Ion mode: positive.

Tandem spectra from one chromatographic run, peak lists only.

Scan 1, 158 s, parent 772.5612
[226.9500, 100.0] | [589.5206, 15.8] | [216.9235, 15.3] | [198.9589, 14.8] | [198.9706, 14.1] | [246.9422, 11.8] | [634.7877, 11.6] | [618.8121, 11.3] | [589.4980, 10.8] | [706.6235, 10.6] | [578.8333, 10.3] | [425.8120, 10.1] | [559.9908, 9.6] | [566.8583, 9.6] | [330.8984, 9.3] | [406.8938, 9.3] | [624.4131, 9.3] | [513.0837, 9.0] | [650.2953, 9.0] | [300.9129, 8.8] | [356.9056, 8.5] | [543.7690, 8.5] | [708.9835, 8.5] | [195.1243, 8.3] | [299.1125, 8.3] | [407.1934, 8.3] | [463.9416, 8.3] | [666.8787, 8.3] | [668.8528, 8.3] | [653.8804, 8.0] | [451.3308, 7.8]

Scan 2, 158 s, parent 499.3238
[226.9496, 100.0] | [467.3099, 65.6] | [439.3161, 30.4] | [430.8405, 24.5] | [469.8077, 18.5] | [497.2653, 16.4] | [497.2976, 15.9] | [284.1750, 14.8] | [329.2422, 14.8] | [487.8062, 14.8] | [443.8677, 14.5] | [481.3259, 14.5] | [468.3188, 14.0] | [322.9407, 13.4] | [371.1932, 13.2] | [364.8573, 12.9] | [483.3375, 12.4] | [335.0812, 12.1] | [405.8646, 10.8] | [226.9855, 10.2] | [333.8399, 9.9] | [233.1710, 9.4] | [250.9397, 9.4] | [350.8497, 9.4] | [406.8629, 9.4] | [432.9146, 9.4] | [227.1723, 9.1] | [221.1425, 8.9] | [194.9319, 8.6] | [228.9060, 8.6] | [229.2142, 8.6] | [403.2859, 8.6] | [413.8058, 8.6] | [429.3414, 8.6] | [485.8607, 8.6] | [371.9102, 8.3]

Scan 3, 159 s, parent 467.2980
[283.1761, 100.0] | [449.2982, 31.9] | [422.3192, 25.7] | [366.8734, 22.9] | [465.2998, 20.7] | [401.8823, 20.1] | [268.9514, 17.9] | [223.1320, 17.3] | [286.8506, 17.3] | [413.3637, 17.3] | [233.2224, 16.8] | [314.0760, 16.8] | [388.9518, 16.8] | [449.3881, 16.8] | [465.0534, 16.8] | [262.9177, 16.2] | [283.2040, 16.2] | [321.9350, 16.2] | [342.8785, 16.2] | [390.8803, 16.2] | [409.8729, 16.2] | [420.8702, 16.2] | [218.8697, 15.6] | [250.2031, 15.6] | [284.1812, 15.6] | [285.1549, 15.6] | [371.9250, 15.6] | [400.1931, 15.6] | [450.7781, 15.6] | [451.4576, 15.6] | [198.0454, 15.1] | [266.9268, 15.1] | [422.2657, 15.1] | [425.7993, 15.1] | [451.8123, 15.1] | [281.8892, 14.5]

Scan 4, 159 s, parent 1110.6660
[445.0734, 100.0] | [283.0189, 31.4] | [688.6246, 14.8] | [446.0694, 14.6] | [948.6603, 12.1] | [226.9566, 11.5] | [949.6505, 11.1] | [948.6251, 7.5] | [242.9254, 3.9] | [198.9545, 3.3] | [284.9585, 3.1] | [284.0144, 2.5] | [688.6700, 2.5] | [707.6219, 2.1] | [1058.4875, 1.9] | [706.6525, 1.9] | [768.5704, 1.9] | [950.6407, 1.8] | [1048.3668, 1.8] | [670.6533, 1.8] | [951.6513, 1.7] | [993.6275, 1.7] | [950.6646, 1.6] | [363.2933, 1.6] | [441.3184, 1.6] | [668.6272, 1.6] | [909.1214, 1.6] | [271.0291, 1.5] | [609.1381, 1.5] | [759.9880, 1.5] | [1026.7354, 1.5] | [1063.6534, 1.5] | [535.9265, 1.5] | [996.6360, 1.5] | [1003.8109, 1.5] | [1022.4039, 1.5]

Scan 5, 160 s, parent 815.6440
[419.3304, 100.0] | [226.9504, 38.7] | [420.3339, 32.9] | [226.9693, 10.5] | [460.3708, 9.9] | [460.3626, 8.9] | [200.9557, 8.8] | [420.3677, 8.8] | [697.7401, 7.8] | [421.3275, 7.1] | [430.9240, 7.1] | [706.6369, 7.1] | [420.3542, 7.0] | [769.9184, 7.0] | [216.9219, 6.9] | [277.2094, 6.5] | [262.1985, 6.0] | [812.6068, 5.8] | [477.8565, 5.3] | [722.2637, 5.1] | [201.0873, 4.8] | [631.5693, 4.7] | [435.3407, 4.6] | [498.8562, 4.6] | [218.9246, 4.4] | [323.2190, 4.4] | [515.8962, 4.4] | [612.0280, 4.3] | [286.9180, 4.2] | [341.2619, 4.2] | [349.8956, 4.2] | [395.2750, 4.2] | [699.1296, 4.2] | [706.7883, 4.2] | [758.6929, 4.2] | [273.1906, 4.1]

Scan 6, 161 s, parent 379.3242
[377.3166, 100.0] | [195.1286, 51.5] | [253.1964, 33.7] | [295.2441, 23.1] | [331.9190, 22.8] | [281.2305, 18.8] | [337.9799, 16.8] | [338.0004, 15.2] | [318.8640, 14.9] | [251.0804, 12.5] | [333.0420, 12.5] | [199.1477, 12.2] | [207.8670, 11.2] | [280.8646, 10.9] | [214.9895, 10.6] | [262.9328, 10.6] | [364.3036, 10.6] | [201.1618, 10.2] | [276.8666, 10.2] | [280.8800, 10.2] | [208.8835, 9.9] | [232.8719, 9.9] | [251.0974, 9.9] | [334.0469, 9.9] | [194.8720, 9.6] | [199.0613, 9.6] | [283.0031, 9.6] | [320.9141, 9.6] | [205.1963, 9.2] | [225.1671, 9.2] | [251.1677, 9.2] | [258.8876, 9.2] | [286.9777, 9.2] | [287.0036, 9.2] | [296.2864, 9.2] | [314.9095, 9.2]

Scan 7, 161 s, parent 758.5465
[226.9544, 100.0] | [756.5403, 19.9] | [242.9247, 15.8] | [430.9125, 13.5] | [241.9363, 12.5] | [198.9576, 12.0] | [743.8024, 11.4] | [208.0149, 9.9] | [582.3296, 9.9] | [571.8550, 9.7] | [715.5284, 9.7] | [274.1930, 9.2] | [288.9155, 9.2] | [743.9193, 9.2] | [336.9321, 8.9] | [527.8369, 8.9] | [709.2363, 8.9] | [265.0444, 8.7] | [294.9420, 8.7] | [306.8502, 8.7] | [330.9318, 8.7] | [460.9361, 8.7] | [750.7969, 8.7] | [217.0572, 8.4] | [486.9106, 8.4] | [750.5266, 8.4] | [286.0086, 8.1] | [348.8827, 8.1] | [480.3494, 8.1] | [491.8616, 8.1] | [652.3324, 8.1] | [676.4876, 8.1] | [680.7545, 8.1] | [735.2975, 8.1] | [240.9106, 7.9] | [338.1949, 7.9]

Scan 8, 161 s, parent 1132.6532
[1132.6644, 100.0] | [226.9500, 97.0] | [242.9299, 20.1] | [1130.8615, 16.4] | [769.5214, 16.1] | [447.9063, 15.7] | [226.9723, 15.4] | [272.9326, 13.0] | [312.8943, 12.0] | [305.9820, 11.7] | [685.6921, 11.4] | [827.4408, 11.4] | [1006.6259, 11.4] | [1068.8910, 11.4] | [329.2492, 11.0] | [852.9227, 11.0] | [1054.6461, 11.0] | [792.5413, 10.7] | [1034.6675, 10.7] | [884.7732, 10.4] | [1070.9550, 10.4] | [727.8943, 10.0] | [824.9680, 10.0] | [1007.2671, 10.0] | [1061.4579, 10.0] | [274.9189, 9.7] | [294.9178, 9.7] | [664.7932, 9.7] | [866.8156, 9.7] | [1018.4528, 9.7] | [1085.1741, 9.7] | [226.9878, 9.4] | [227.9551, 9.4] | [402.8956, 9.4] | [465.3011, 9.4] | [480.8260, 9.4]

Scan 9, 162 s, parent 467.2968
[283.1771, 100.0] | [262.9190, 40.6] | [239.1480, 35.4] | [244.9520, 25.3] | [262.9030, 19.7] | [294.8074, 19.2] | [328.9422, 19.2] | [389.3414, 18.3] | [281.9586, 16.2] | [341.4033, 16.2] | [227.1753, 15.7] | [303.1476, 14.8] | [258.9368, 14.0] | [334.9232, 14.0] | [224.9490, 13.5] | [269.9440, 13.5] | [402.8833, 13.5] | [405.9063, 13.5] | [437.1989, 13.5] | [440.8946, 13.5] | [223.0885, 13.1] | [283.2169, 13.1] | [291.2306, 13.1] | [226.9509, 12.7] | [304.9707, 12.7] | [350.9587, 12.7] | [386.1432, 12.7] | [321.8115, 12.2] | [195.1157, 11.8] | [304.9172, 11.8] | [331.2466, 11.8] | [425.7993, 11.8] | [442.9922, 11.8] | [205.1612, 11.4] | [246.9401, 11.4] | [247.9659, 11.4]

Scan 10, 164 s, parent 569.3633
[226.9511, 100.0] | [371.2255, 38.5] | [362.9200, 20.8] | [316.7959, 14.7] | [510.8128, 14.4] | [254.8859, 14.1] | [362.9499, 12.8] | [455.8971, 12.5] | [251.0246, 11.9] | [457.9078, 11.9] | [501.8228, 11.9] | [405.8716, 11.6] | [282.8795, 11.3] | [430.8286, 11.3] | [219.9263, 11.0] | [407.9165, 11.0] | [326.7153, 10.7] | [371.2846, 10.7] | [288.9259, 10.4] | [294.9328, 10.1] | [551.5119, 10.1] | [216.8858, 9.8] | [283.1525, 9.8] | [396.8500, 9.8] | [418.8940, 9.8] | [454.0080, 9.8] | [517.8487, 9.8] | [542.8948, 9.8] | [200.9491, 9.5] | [336.9265, 9.5] | [469.7928, 9.5] | [499.1230, 9.5] | [508.3478, 9.5] | [540.5782, 9.5] | [265.1690, 9.2] | [365.9709, 9.2]

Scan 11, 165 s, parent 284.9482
[254.9837, 100.0] | [251.1604, 86.0] | [209.9823, 70.0] | [244.9619, 66.0] | [224.9651, 62.0] | [213.9918, 60.0] | [214.1173, 60.0] | [240.9106, 60.0] | [214.9356, 58.0] | [195.9998, 54.0] | [197.1911, 54.0] | [201.0511, 54.0] | [242.9630, 54.0] | [249.1460, 54.0] | [262.9104, 54.0] | [196.9181, 50.0] | [199.1931, 50.0] | [241.0033, 50.0] | [241.0959, 46.0] | [242.8771, 46.0] | [243.9399, 46.0] | [243.9830, 46.0] | [210.9350, 44.0] | [246.9762, 44.0] | [215.9017, 42.0] | [232.9841, 36.0] | [204.9420, 32.0] | [195.0879, 28.0] | [214.9738, 28.0] | [257.0141, 28.0] | [266.0023, 28.0] | [235.2537, 26.0]

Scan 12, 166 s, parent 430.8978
[226.9521, 100.0] | [226.9666, 31.6] | [294.8755, 23.2] | [294.9396, 11.6] | [316.8718, 10.5] | [245.0218, 9.4] | [373.8849, 9.1] | [398.3334, 8.5] | [405.9248, 8.2] | [301.9254, 8.0] | [400.9009, 7.8] | [429.3831, 7.8] | [288.1848, 7.6] | [362.0369, 7.6] | [365.8755, 7.3] | [248.8924, 7.1] | [280.1929, 7.1] | [414.3914, 7.1] | [416.2133, 7.1] | [203.0901, 6.9] | [227.9621, 6.9] | [353.1905, 6.9] | [213.8799, 6.7] | [254.8786, 6.7] | [268.2014, 6.7] | [314.9258, 6.7] | [329.2936, 6.7] | [353.1128, 6.7] | [291.8266, 6.5] | [334.9372, 6.5] | [369.9408, 6.5] | [378.9218, 6.5] | [402.9110, 6.5] | [254.9739, 6.2] | [272.9478, 6.2] | [368.9846, 6.2]
